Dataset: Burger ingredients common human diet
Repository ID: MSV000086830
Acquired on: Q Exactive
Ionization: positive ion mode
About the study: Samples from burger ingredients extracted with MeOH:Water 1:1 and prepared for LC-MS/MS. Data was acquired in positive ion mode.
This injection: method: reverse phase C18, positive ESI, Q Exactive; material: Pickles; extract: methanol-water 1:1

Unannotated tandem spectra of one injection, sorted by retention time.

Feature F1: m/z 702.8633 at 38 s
mz,intensity
226.9519,100
158.9644,43
90.9768,40
362.9274,15
294.9384,5
430.9147,4
135.0032,3

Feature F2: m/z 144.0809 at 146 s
mz,intensity
84.0446,100
144.0810,20
116.0707,6

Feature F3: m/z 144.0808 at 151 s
mz,intensity
84.0446,100
144.0810,21
116.0707,7

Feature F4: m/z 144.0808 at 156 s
mz,intensity
84.0446,100
144.0810,27
116.0708,6

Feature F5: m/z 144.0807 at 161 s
mz,intensity
84.0446,100
144.0810,39
116.0707,6

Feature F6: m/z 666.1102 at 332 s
mz,intensity
233.9825,100
278.0087,45
378.0250,27
306.0035,25
450.0459,20
251.9929,15
205.9864,10
143.9871,8
235.9986,7
522.0686,7
217.9875,6
262.0138,6
116.9631,5

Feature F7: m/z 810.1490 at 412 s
mz,intensity
143.9870,100
278.0091,68
116.9633,42
205.9872,36
332.0197,34
378.0228,33
250.0123,23
350.0297,22
175.9768,22
306.0055,19
332.0571,16
131.9507,16
232.0033,16
278.0442,14
360.0148,13
90.9478,13
233.9830,11
304.0606,11

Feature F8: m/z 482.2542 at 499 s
mz,intensity
136.0619,100
482.2531,23
310.1431,18

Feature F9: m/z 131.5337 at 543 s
mz,intensity
88.0044,100
97.0097,38
115.9642,25
111.0204,6
78.9992,5
87.0043,4
116.9723,4

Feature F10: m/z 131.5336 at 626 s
mz,intensity
88.0044,100
97.0097,34
115.9642,27
111.0203,8
78.9991,5
116.9721,4

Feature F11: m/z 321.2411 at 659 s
mz,intensity
321.2404,100
81.0701,13
95.0856,11
135.1171,10
93.0701,10
261.2219,9
121.1012,9
147.1172,8
303.2305,7
107.0857,7
67.0547,7
109.1014,7
79.0545,6
133.1015,6
243.2121,5
149.1329,5
145.1015,5
161.1325,4

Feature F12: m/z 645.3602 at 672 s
mz,intensity
351.1472,100
369.1573,69
351.2141,29
317.2086,27
351.2514,25
189.0063,19
199.0261,17
174.9899,17
170.9952,14
181.0522,11
295.0840,10
309.1010,10
185.0110,10
392.1720,9
195.0323,8
173.0112,7
153.0207,7
157.0161,6

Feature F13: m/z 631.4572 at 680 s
mz,intensity
317.2090,100
249.1829,94
337.2354,80
335.2211,15
125.0210,15
137.0578,14
167.0679,10
147.0444,8
615.6439,6
319.2264,6
81.0702,5
368.3494,5
369.7657,5
123.0671,4
257.1124,4
107.0856,4
74.9139,4

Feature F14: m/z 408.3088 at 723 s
mz,intensity
81.0188,100
250.1782,90
94.0265,39
221.1755,31
266.1730,27
178.1204,15
206.1513,15
150.0890,15
164.1046,14
236.1629,12
192.1357,11
136.0737,9
108.0423,8
248.1622,7
122.0576,6
362.3029,4
406.2944,4
220.1676,4

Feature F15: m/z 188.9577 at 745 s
mz,intensity
106.9047,100
147.9312,81
165.9422,10

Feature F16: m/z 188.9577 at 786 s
mz,intensity
106.9047,100
147.9313,81
165.9418,10
188.9578,4

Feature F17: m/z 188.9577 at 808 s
mz,intensity
106.9047,100
147.9313,85
165.9419,11
188.9581,5

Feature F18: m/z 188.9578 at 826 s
mz,intensity
106.9047,100
147.9313,80
165.9421,11

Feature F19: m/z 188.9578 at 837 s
mz,intensity
106.9047,100
147.9312,80
165.9418,10
188.9579,4

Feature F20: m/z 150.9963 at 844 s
mz,intensity
87.0042,100
113.9638,60
98.0137,46
112.9669,29
77.9990,26
131.9743,16
128.0194,16
110.0201,14
89.0084,13
100.0244,7
96.0093,6
110.0090,4
68.9431,4
99.0137,4
130.9774,3

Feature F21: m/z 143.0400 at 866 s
mz,intensity
79.0182,100
70.0130,43
88.0233,30
120.0238,13
56.9654,9
114.1153,7
100.1122,5
61.0078,4
